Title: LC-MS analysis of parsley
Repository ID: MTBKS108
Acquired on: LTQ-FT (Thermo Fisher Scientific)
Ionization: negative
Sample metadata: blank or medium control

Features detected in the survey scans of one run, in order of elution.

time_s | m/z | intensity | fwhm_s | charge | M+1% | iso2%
209 | 552.7294 | 8.9e2 | 29 | - | - | -
212 | 614.1466 | 1.0e3 | 18 | - | - | -
220 | 690.9381 | 9.1e2 | 7 | - | - | -
220 | 614.1691 | 9.0e2 | 10 | - | - | -
227 | 690.9166 | 9.8e2 | 27 | - | - | -
227 | 614.1545 | 9.8e2 | 30 | - | - | -
227 | 1381.8014 | 7.5e2 | 27 | - | - | -
227 | 552.7375 | 7.4e2 | 22 | - | - | -
242 | 614.1705 | 8.7e2 | 28 | - | - | -
242 | 552.7543 | 7.6e2 | 20 | - | - | -
252 | 614.1322 | 9.7e2 | 23 | - | - | -
259 | 690.9157 | 8.3e2 | 16 | - | - | -
262 | 614.1438 | 8.6e2 | 23 | - | - | -
267 | 552.7270 | 7.5e2 | 38 | - | - | -
270 | 552.7534 | 7.4e2 | 17 | - | - | -
272 | 690.9065 | 9.1e2 | 13 | - | - | -
277 | 552.7186 | 8.0e2 | 17 | - | - | -
282 | 614.1359 | 9.6e2 | 18 | - | - | -
282 | 690.8992 | 8.4e2 | 23 | - | - | -
287 | 690.9189 | 9.1e2 | 30 | - | - | -
306 | 552.7328 | 8.5e2 | 29 | - | - | -
306 | 482.4288 | 7.3e2 | 37 | - | - | -
313 | 614.1604 | 1.2e3 | 28 | - | - | -
313 | 552.7467 | 1.0e3 | 20 | - | - | -
313 | 687.5774 | 8.3e2 | 20 | - | - | -
316 | 614.1326 | 1.2e3 | 14 | - | - | -
326 | 235.9258 | 1.3e3 | 41 | - | - | -
334 | 614.1781 | 1.2e3 | 30 | - | - | -
337 | 1105.4806 | 7.7e2 | 39 | - | - | -
341 | 690.9386 | 1.2e3 | 54 | - | - | -
341 | 789.6372 | 9.2e2 | 19 | - | - | -
358 | 552.7395 | 9.0e2 | 18 | - | - | -
361 | 690.9268 | 1.2e3 | 31 | - | - | -
361 | 352.8534 | 1.1e3 | 123 | - | - | -
368 | 235.9262 | 1.3e3 | 43 | - | - | -
371 | 614.1733 | 1.3e3 | 22 | - | - | -
371 | 552.7564 | 1.1e3 | 31 | - | - | -
377 | 190.9279 | 2.0e3 | 15 | - | - | -
377 | 190.9286 | 1.4e3 | 12 | - | - | -
384 | 789.6627 | 7.2e2 | 17 | - | - | -
398 | 614.1653 | 1.2e3 | 50 | - | - | -
398 | 690.9375 | 1.1e3 | 38 | - | - | -
398 | 552.7503 | 9.6e2 | 53 | - | - | -
398 | 1381.8328 | 7.8e2 | 32 | - | - | -
406 | 235.9262 | 1.4e3 | 38 | - | - | -
406 | 614.1458 | 9.3e2 | 33 | - | - | -
406 | 690.9088 | 9.2e2 | 34 | - | - | -
409 | 614.1568 | 1.1e3 | 34 | - | - | -
412 | 285.9083 | 8.1e2 | 181 | - | - | -
416 | 235.9259 | 1.5e3 | 27 | - | - | -
423 | 325.1840 | 9.7e2 | 157 | - | - | -
436 | 552.7426 | 8.7e2 | 54 | - | - | -
445 | 235.9260 | 1.1e3 | 38 | - | - | -
452 | 190.9279 | 1.2e3 | 16 | - | - | -
456 | 1381.8026 | 8.0e2 | 28 | - | - | -
456 | 789.6183 | 7.5e2 | 30 | - | - | -
459 | 552.7349 | 8.9e2 | 41 | - | - | -
461 | 690.8953 | 9.1e2 | 8 | - | - | -
467 | 235.9260 | 1.1e3 | 34 | - | - | -
470 | 789.6354 | 7.6e2 | 29 | - | - | -
470 | 1105.4747 | 7.2e2 | 17 | - | - | -
484 | 690.9045 | 1.1e3 | 28 | - | - | -
484 | 190.9282 | 1.1e3 | 20 | - | - | -
484 | 614.1409 | 1.0e3 | 45 | - | - | -
488 | 235.9258 | 1.2e3 | 56 | - | - | -
501 | 690.9206 | 1.8e3 | 37 | - | - | -
501 | 789.6084 | 9.3e2 | 56 | - | - | -
504 | 472.7598 | 2.5e3 | 16 | - | - | -
504 | 326.8297 | 2.5e3 | 10 | - | - | -
504 | 307.8558 | 2.4e3 | 13 | - | - | -
504 | 352.8534 | 2.3e3 | 13 | - | - | -
504 | 660.7087 | 2.2e3 | 24 | - | - | -
504 | 502.7609 | 2.1e3 | 10 | - | - | -
504 | 599.7161 | 1.8e3 | 10 | - | - | -
504 | 552.7411 | 1.5e3 | 35 | - | - | -
504 | 632.6962 | 1.4e3 | 16 | - | - | -
504 | 789.6236 | 1.3e3 | 39 | - | - | -
504 | 1381.8064 | 1.2e3 | 40 | - | - | -
504 | 466.8167 | 1.2e3 | 16 | - | - | -
504 | 1105.4582 | 1.1e3 | 46 | - | - | -
504 | 235.9260 | 1.0e3 | 69 | - | - | -
504 | 502.4929 | 8.5e2 | 17 | - | - | -
504 | 146.9382 | 8.0e2 | 10 | - | - | -
504 | 324.9078 | 7.8e2 | 16 | - | - | -
504 | 394.8174 | 7.3e2 | 13 | - | - | -
504 | 382.8824 | 7.1e2 | 16 | - | - | -
507 | 552.7501 | 1.1e3 | 25 | - | - | -
514 | 614.1454 | 1.1e3 | 16 | - | - | -
517 | 552.7350 | 9.3e2 | 56 | - | - | -
517 | 614.1348 | 8.3e2 | 16 | - | - | -
520 | 614.1550 | 1.2e3 | 65 | - | - | -
536 | 690.9430 | 1.0e3 | 52 | - | - | -
555 | 552.7559 | 9.0e2 | 51 | - | - | -
558 | 552.7413 | 9.2e2 | 62 | - | - | -
558 | 1381.8285 | 7.7e2 | 48 | - | - | -
558 | 789.6337 | 7.5e2 | 32 | - | - | -
562 | 614.1635 | 1.1e3 | 38 | - | - | -
562 | 690.9306 | 1.1e3 | 38 | - | - | -
562 | 235.9259 | 1.0e3 | 90 | - | - | -
574 | 552.7300 | 7.5e2 | 19 | - | - | -
582 | 190.9278 | 9.1e2 | 18 | - | - | -
585 | 614.1293 | 1.1e3 | 12 | - | - | -
585 | 690.8917 | 1.0e3 | 16 | - | - | -
585 | 552.7171 | 8.2e2 | 14 | - | - | -
588 | 614.1661 | 1.1e3 | 13 | - | - | -
595 | 190.9280 | 2.3e3 | 16 | - | - | -
595 | 386.8407 | 2.0e3 | 14 | - | - | -
595 | 307.8558 | 1.4e3 | 16 | - | - | -
613 | 614.1546 | 8.3e2 | 31 | - | - | -
616 | 690.9167 | 1.1e3 | 56 | - | - | -
621 | 552.7350 | 8.9e2 | 49 | - | - | -
627 | 690.9084 | 9.8e2 | 67 | - | - | -
632 | 614.1605 | 7.7e2 | 21 | - | - | -
635 | 316.9477 | 1.1e3 | 10 | - | - | -
635 | 303.9133 | 7.9e2 | 19 | - | - | -
635 | 1381.7690 | 7.2e2 | 21 | - | - | -
639 | 614.1474 | 1.2e3 | 56 | - | - | -
639 | 1354.0161 | 8.0e2 | 44 | - | - | -
639 | 1105.4492 | 8.0e2 | 80 | - | - | -
645 | 690.9002 | 1.1e3 | 24 | - | - | -
645 | 614.1372 | 1.1e3 | 24 | - | - | -
657 | 552.7530 | 7.7e2 | 42 | - | - | -
661 | 690.9425 | 9.8e2 | 26 | - | - | -
663 | 614.1705 | 1.0e3 | 51 | - | - | -
668 | 690.9284 | 1.0e3 | 61 | - | - | -
685 | 235.9258 | 9.9e2 | 62 | - | - | -
692 | 614.1466 | 1.1e3 | 39 | - | - | -
692 | 690.9138 | 1.0e3 | 20 | - | - | -
703 | 614.1356 | 9.2e2 | 15 | - | - | -
713 | 1105.4660 | 7.3e2 | 47 | - | - | -
717 | 690.9356 | 9.4e2 | 30 | - | - | -
729 | 307.8556 | 1.2e3 | 18 | - | - | -
729 | 552.7415 | 8.5e2 | 96 | - | - | -
729 | 352.8532 | 8.2e2 | 13 | - | - | -
732 | 690.9246 | 9.9e2 | 38 | - | - | -
747 | 614.1557 | 1.1e3 | 86 | - | - | -
765 | 614.1456 | 1.1e3 | 15 | - | - | -
765 | 690.9131 | 1.1e3 | 22 | - | - | -
765 | 552.7322 | 8.5e2 | 23 | - | - | -
765 | 789.6108 | 7.4e2 | 25 | - | - | -
768 | 552.7444 | 7.8e2 | 13 | - | - | -
775 | 190.9281 | 1.8e3 | 16 | - | - | -
775 | 307.8555 | 9.6e2 | 13 | - | - | -
778 | 235.9260 | 8.6e2 | 85 | - | - | -
778 | 552.7758 | 7.6e2 | 18 | - | - | -
778 | 789.6689 | 7.3e2 | 29 | - | - | -
784 | 690.9390 | 9.6e2 | 27 | - | - | -
784 | 552.7528 | 8.3e2 | 35 | - | - | -
787 | 690.9607 | 9.4e2 | 31 | - | - | -
790 | 552.7687 | 7.9e2 | 16 | - | - | -
797 | 1105.4748 | 7.2e2 | 32 | - | - | -
817 | 614.1360 | 9.8e2 | 22 | - | - | -
820 | 690.9016 | 9.6e2 | 39 | - | - | -
820 | 552.7259 | 7.6e2 | 40 | - | - | -
823 | 498.7835 | 2.2e3 | 13 | - | - | -
823 | 352.8716 | 1.9e3 | 20 | - | - | -
823 | 285.9084 | 1.7e3 | 23 | - | - | -
823 | 614.1515 | 1.5e3 | 13 | - | - | -
823 | 190.9286 | 1.2e3 | 17 | - | - | -
823 | 502.4916 | 7.9e2 | 51 | - | - | -
823 | 235.9439 | 7.4e2 | 37 | - | - | -
827 | 190.9278 | 1.5e3 | 17 | - | - | -
827 | 690.9265 | 1.5e3 | 45 | - | - | -
827 | 552.7442 | 1.3e3 | 28 | - | - | -
827 | 253.9549 | 1.2e3 | 20 | - | - | -
827 | 1105.4683 | 1.0e3 | 44 | - | - | -
827 | 336.8584 | 9.9e2 | 13 | - | - | -
827 | 271.9212 | 9.5e2 | 27 | - | - | -
827 | 225.9159 | 8.4e2 | 13 | - | - | -
827 | 271.9394 | 8.2e2 | 16 | - | - | -
827 | 327.9737 | 8.1e2 | 26 | - | - | -
833 | 215.8864 | 7.5e2 | 23 | - | - | -
833 | 309.9130 | 7.4e2 | 27 | - | - | -
836 | 307.9159 | 1.2e3 | 27 | - | - | -
836 | 271.9396 | 7.9e2 | 21 | - | - | -
854 | 327.9737 | 7.3e2 | 159 | - | - | -
861 | 552.7481 | 8.8e2 | 36 | - | - | -
864 | 789.6388 | 7.2e2 | 45 | - | - | -
879 | 690.9406 | 9.4e2 | 25 | - | - | -
879 | 552.7560 | 8.6e2 | 61 | - | - | -
891 | 190.9277 | 1.7e3 | 20 | - | - | -
891 | 299.0203 | 1.0e3 | 162 | - | - | -
895 | 190.9287 | 2.3e3 | 17 | - | - | -
895 | 190.9280 | 2.0e3 | 20 | - | - | -
895 | 340.8354 | 1.9e3 | 10 | - | - | -
895 | 614.1963 | 1.2e3 | 21 | - | - | -
895 | 690.9694 | 1.2e3 | 13 | - | - | -
895 | 240.9108 | 1.0e3 | 17 | - | - | -
898 | 614.1822 | 1.2e3 | 24 | - | - | -
898 | 690.9535 | 1.1e3 | 24 | - | - | -
898 | 1381.8737 | 8.6e2 | 20 | - | - | -
913 | 331.9322 | 8.0e2 | 137 | - | - | -
916 | 614.1714 | 1.1e3 | 32 | - | - | -
928 | 386.8407 | 2.2e3 | 12 | - | - | -
928 | 614.1868 | 1.6e3 | 12 | - | - | -
928 | 690.9576 | 1.3e3 | 12 | - | - | -
928 | 552.7725 | 1.2e3 | 17 | - | - | -
928 | 789.6639 | 1.1e3 | 15 | - | - | -
928 | 1105.5146 | 8.8e2 | 9 | - | - | -
928 | 502.5190 | 7.9e2 | 16 | - | - | -
